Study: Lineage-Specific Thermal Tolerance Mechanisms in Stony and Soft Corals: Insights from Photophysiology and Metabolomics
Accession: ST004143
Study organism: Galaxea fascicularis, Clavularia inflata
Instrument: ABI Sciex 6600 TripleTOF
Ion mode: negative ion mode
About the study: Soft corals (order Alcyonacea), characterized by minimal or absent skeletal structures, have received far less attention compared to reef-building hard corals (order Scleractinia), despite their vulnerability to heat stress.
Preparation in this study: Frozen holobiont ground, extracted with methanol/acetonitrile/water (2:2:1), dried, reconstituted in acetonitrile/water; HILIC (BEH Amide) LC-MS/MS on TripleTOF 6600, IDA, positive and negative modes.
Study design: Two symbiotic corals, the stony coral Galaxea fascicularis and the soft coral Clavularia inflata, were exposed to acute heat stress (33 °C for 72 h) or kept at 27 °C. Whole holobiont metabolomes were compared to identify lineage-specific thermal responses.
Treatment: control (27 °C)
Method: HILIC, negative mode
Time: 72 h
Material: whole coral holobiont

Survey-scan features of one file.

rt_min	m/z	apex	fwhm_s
1.91	843.563	3.5e3	5
1.91	343.127	3.4e3	4
1.91	384.109	3.1e3	3
1.91	230.013	2.9e3	14
1.91	228.081	2.8e3	11
1.91	346.090	2.7e3	10
1.91	736.528	2.7e3	5
1.91	187.054	2.5e3	18
1.91	281.248	2.4e3	34
1.92	775.530	2.0e4	6
1.92	772.554	1.5e4	5
1.92	138.021	1.5e4	10
1.92	840.580	7.8e3	6
1.92	810.558	5.8e3	8
1.92	406.126	5.0e3	12
1.92	848.596	2.7e3	5
1.92	989.547	2.7e3	11
1.92	305.077	2.4e3	7
1.92	374.104	2.3e3	7
1.93	394.294	3.1e4	7
1.93	344.062	5.1e3	18
1.93	295.093	4.0e3	6
1.94	931.541	2.6e4	22
1.94	379.248	1.5e4	17
1.94	465.316	1.5e4	43
1.94	800.552	1.0e4	3
1.94	798.562	8.4e3	7
1.94	397.185	7.0e3	18
1.94	844.593	6.8e3	3
1.94	339.119	6.8e3	17
1.94	833.597	5.7e3	3
1.94	739.429	5.1e3	9
1.94	373.070	5.0e3	7
1.94	801.542	4.9e3	7
1.94	323.018	4.7e3	10
1.94	929.526	4.4e3	24
1.94	882.646	4.3e3	9
1.94	271.205	4.0e3	6
1.94	216.052	3.2e3	42
1.94	1016.562	3.1e3	7
